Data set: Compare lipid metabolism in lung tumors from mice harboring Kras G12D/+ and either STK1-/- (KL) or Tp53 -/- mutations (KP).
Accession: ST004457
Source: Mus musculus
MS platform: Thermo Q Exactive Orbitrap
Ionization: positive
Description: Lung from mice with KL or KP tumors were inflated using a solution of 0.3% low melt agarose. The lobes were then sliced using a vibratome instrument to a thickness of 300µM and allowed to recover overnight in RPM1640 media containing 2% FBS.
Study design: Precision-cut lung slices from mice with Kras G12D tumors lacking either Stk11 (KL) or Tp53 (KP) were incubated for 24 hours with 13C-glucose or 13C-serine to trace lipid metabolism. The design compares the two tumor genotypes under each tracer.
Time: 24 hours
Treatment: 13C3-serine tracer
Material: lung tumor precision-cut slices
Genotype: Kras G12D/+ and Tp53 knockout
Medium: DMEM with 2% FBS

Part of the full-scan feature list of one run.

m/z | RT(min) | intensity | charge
591.570 | 15.57 | 1.0e6 | -
856.736 | 15.57 | 8.3e5 | -
1518.025 | 15.57 | 7.1e5 | -
921.831 | 15.57 | 6.2e5 | -
828.742 | 15.58 | 4.2e6 | -
680.682 | 15.58 | 3.3e6 | 1
898.699 | 15.58 | 1.4e6 | 1
609.581 | 15.58 | 1.3e6 | 1
900.740 | 15.58 | 8.6e5 | -
839.653 | 15.58 | 8.0e5 | -
861.810 | 15.58 | 6.9e5 | -
825.684 | 15.58 | 5.6e5 | -
679.679 | 15.59 | 3.8e6 | -
889.844 | 15.59 | 3.1e6 | -
857.748 | 15.59 | 1.4e6 | 1
888.748 | 15.59 | 1.3e6 | 1
893.827 | 15.59 | 1.3e6 | 1
916.677 | 15.59 | 7.2e5 | 1
888.811 | 15.59 | 6.8e5 | -
903.718 | 15.59 | 5.5e5 | -
917.826 | 15.59 | 5.4e5 | 1
891.851 | 15.60 | 2.8e6 | -
883.824 | 15.60 | 2.3e6 | 1
882.760 | 15.60 | 1.5e6 | 1
1517.021 | 15.60 | 7.5e5 | -
682.597 | 15.60 | 2.9e6 | 1
879.766 | 15.60 | 2.7e6 | -
829.746 | 15.60 | 2.0e6 | 1
890.817 | 15.60 | 7.4e5 | -
582.545 | 15.60 | 5.0e5 | -
1054.296 | 15.61 | 2.5e6 | 1
780.707 | 15.61 | 1.2e6 | -
896.867 | 15.61 | 7.2e5 | -
571.471 | 15.61 | 5.3e5 | -
860.732 | 15.62 | 6.7e5 | -
1499.992 | 15.63 | 6.1e5 | 1
781.710 | 15.64 | 7.1e5 | -
578.512 | 15.64 | 6.0e5 | -
923.731 | 15.65 | 2.4e6 | -
666.666 | 15.65 | 1.7e6 | 1
858.734 | 15.65 | 9.4e5 | -
1734.547 | 15.66 | 6.1e5 | -
911.788 | 15.67 | 1.4e6 | -
784.719 | 15.67 | 7.7e5 | -
1710.468 | 15.67 | 6.7e5 | -
622.649 | 15.67 | 6.3e5 | -
1680.507 | 15.67 | 5.5e5 | -
922.727 | 15.67 | 4.4e6 | -
920.759 | 15.67 | 2.1e6 | -
926.796 | 15.67 | 1.1e6 | -
953.756 | 15.67 | 7.1e5 | -
926.719 | 15.67 | 6.1e5 | -
841.797 | 15.67 | 5.7e5 | -
1735.551 | 15.68 | 5.4e5 | 1
924.731 | 15.69 | 8.3e5 | -
977.757 | 15.70 | 1.9e6 | 1
855.729 | 15.70 | 1.1e6 | -
933.809 | 15.70 | 8.7e5 | -
690.675 | 15.70 | 7.9e5 | -
828.758 | 15.71 | 9.9e5 | -
742.649 | 15.72 | 2.9e6 | -
857.731 | 15.72 | 1.0e6 | -
1024.735 | 15.72 | 5.1e5 | -
902.780 | 15.73 | 4.0e6 | -
1703.506 | 15.73 | 1.3e6 | -
1705.512 | 15.73 | 1.0e6 | -
1731.534 | 15.73 | 5.1e5 | -
867.813 | 15.73 | 5.1e5 | -
1016.770 | 15.75 | 4.7e6 | 1
898.725 | 15.75 | 3.6e6 | 1
914.792 | 15.75 | 2.5e6 | 1
929.747 | 15.75 | 2.1e6 | 1
743.652 | 15.75 | 2.0e6 | 1
577.519 | 15.75 | 1.9e6 | -
944.718 | 15.75 | 1.5e6 | -
932.808 | 15.75 | 1.3e6 | -
1476.991 | 15.75 | 9.6e5 | -
965.810 | 15.75 | 7.0e5 | 1
945.830 | 15.75 | 6.2e5 | -
863.755 | 15.75 | 6.0e5 | -
886.784 | 15.76 | 2.0e6 | -
975.809 | 15.76 | 1.7e6 | -
707.541 | 15.76 | 1.4e6 | -
761.588 | 15.76 | 1.2e6 | 1
736.575 | 15.76 | 1.1e6 | -
814.686 | 15.76 | 1.0e6 | -
703.574 | 15.76 | 9.2e5 | -
783.573 | 15.76 | 8.7e5 | -
864.802 | 15.76 | 7.5e5 | -
787.604 | 15.76 | 6.5e5 | 1
648.629 | 15.76 | 5.0e5 | -
903.782 | 15.77 | 2.9e6 | 1
1704.509 | 15.77 | 1.6e6 | -
905.758 | 15.77 | 5.7e5 | -
1474.980 | 15.78 | 2.4e6 | 1
912.793 | 15.78 | 7.1e5 | -
945.720 | 15.79 | 6.6e5 | -
853.759 | 15.79 | 5.9e5 | -
954.759 | 15.79 | 5.5e5 | -
862.749 | 15.80 | 5.3e5 | -
